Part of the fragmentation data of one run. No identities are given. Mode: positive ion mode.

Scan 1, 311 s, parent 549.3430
300.1848/100%  547.2921/86%  299.1765/77%  301.1888/40%  547.2507/34%  425.2659/23%  426.2758/23%  433.2169/18%  335.1443/16%  435.2351/16%  261.1110/15%  493.2771/15%  546.3024/15%  424.2614/15%  533.3032/13%  161.0981/12%  457.1701/12%  307.1538/11%  427.2746/10%  535.3029/10%  491.2701/10%  167.0695/10%

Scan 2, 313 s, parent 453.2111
453.2112/100%  451.2674/33%  309.1673/5%  209.0797/5%  433.2587/5%  251.1266/5%  335.1830/3%  450.2564/3%  227.0593/3%  245.0720/3%  291.1590/3%  265.1072/3%  231.0531/2%  450.2213/2%  301.0982/2%  393.2284/2%  249.0662/2%  213.0446/1%  191.1077/1%  235.0930/1%  434.2623/1%  287.0804/1%

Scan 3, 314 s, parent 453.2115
451.2686/100%  453.2111/86%  433.2589/15%  309.1695/14%  450.2550/12%  251.1263/11%  335.1854/11%  235.0952/9%  209.0807/6%  291.1598/6%  393.2292/6%  434.2601/5%  349.2023/3%

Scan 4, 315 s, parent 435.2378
435.2365/100%  433.2567/47%  433.2214/43%  319.1531/20%  417.2616/13%  291.1986/5%  125.0958/4%  377.1935/4%  361.1647/4%  375.2147/4%  333.1718/4%  97.0643/4%  418.2689/4%  293.1364/3%  391.1728/3%  195.0993/3%  419.2388/3%  235.0988/3%  320.1567/3%  373.1791/3%  347.2197/3%  211.0956/2%

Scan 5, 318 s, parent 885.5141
885.5138/100%  760.4312/12%  883.4940/7%  761.4376/7%  343.1679/6%  468.2481/5%  762.4373/3%  527.2427/3%  466.2505/3%  883.4102/3%  487.1961/3%  483.2610/3%  353.2375/3%  551.2960/3%  466.1559/3%  437.2171/2%  469.2532/2%  521.2435/2%  477.2126/2%  307.1559/2%  427.2262/2%  479.2672/2%

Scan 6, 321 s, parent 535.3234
535.3244/100%  533.3080/62%  533.2836/47%  419.2405/10%  532.2969/8%  177.0524/7%  335.1880/6%  477.2539/6%  249.1464/5%  532.2672/5%  417.2274/5%  419.2035/5%  517.3168/5%  517.2870/5%  317.1747/5%  137.0602/5%  291.1592/4%  289.1036/4%  227.1308/4%  290.2097/4%  437.2502/4%  309.1763/4%

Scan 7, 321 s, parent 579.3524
579.3500/100%  577.3367/87%  576.3217/16%  463.2692/9%  465.2849/8%  363.2176/7%  523.3163/5%  561.3358/5%  576.2787/4%  249.1545/4%  353.1978/4%  521.3118/4%  419.2365/4%  301.1525/4%  245.1384/3%  209.1158/3%  563.3063/3%  167.1080/3%  504.3042/3%  179.0689/3%  265.1395/3%  519.3069/3%

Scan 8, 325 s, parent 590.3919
227.1295/100%  590.3918/88%  245.1407/54%  399.2382/51%  160.1338/34%  171.1022/22%  196.1344/21%  229.1445/20%  400.2465/18%  437.2527/15%  587.3189/14%  125.0963/14%  537.3436/13%  228.1303/13%  293.2116/12%  155.1088/11%  142.1226/10%  588.2870/10%  470.2625/10%  189.1125/9%  588.3214/9%  379.2140/9%

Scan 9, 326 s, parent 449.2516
449.2531/100%  227.1290/88%  447.2381/52%  245.1388/41%  447.2719/39%  125.0967/38%  171.1024/32%  415.2354/25%  97.1019/18%  189.1140/18%  333.1693/15%  397.2233/12%  301.0977/12%  263.0827/12%  227.0594/11%  249.1103/11%  228.1330/10%  245.0703/10%  351.2146/10%  447.2011/9%  153.0916/9%  283.0865/7%

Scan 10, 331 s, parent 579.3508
579.3528/100%  577.3348/89%  576.3164/16%  463.2671/14%  521.3046/7%  461.2541/5%  437.2526/5%  419.2487/5%  519.2927/5%  337.1969/5%  227.1279/5%  379.2105/4%  319.1532/4%  335.1826/4%  123.0421/4%  213.1143/3%  125.0952/3%  417.2276/3%  363.2166/3%  163.1110/3%  435.2410/3%  407.2041/3%

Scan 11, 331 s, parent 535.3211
535.3239/100%  533.3079/74%  533.2752/51%  177.0562/26%  145.0287/11%  137.0597/8%  419.2016/6%  377.1974/6%  517.3173/6%  379.2146/5%  532.2996/5%  532.2637/5%  519.3232/5%  319.1514/5%  249.1481/4%  227.1282/4%  361.1967/4%  393.2286/4%  419.2481/4%  157.0898/4%  143.1073/4%  435.2670/4%

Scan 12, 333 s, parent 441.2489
441.2477/100%  439.2318/92%  195.1045/19%  93.0695/12%  253.1019/11%  239.1261/11%  137.0968/10%  119.0851/10%  123.0816/9%  263.0813/9%  251.1290/9%  438.2516/9%  209.1146/9%  121.1010/8%  95.0864/8%  227.1297/8%  99.0443/8%  125.0968/8%  145.1029/8%  339.1893/7%  265.1453/7%  438.2919/7%

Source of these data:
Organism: Homo sapiens
MS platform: maXis
Preparation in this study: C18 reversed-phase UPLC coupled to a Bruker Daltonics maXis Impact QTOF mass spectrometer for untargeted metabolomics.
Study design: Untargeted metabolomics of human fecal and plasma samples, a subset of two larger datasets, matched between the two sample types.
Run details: method: C18 RP-UPLC, Bruker maXis Impact
Project: ONR Fecal match - ONR Plasma match
Keywords: human feces, human plasma
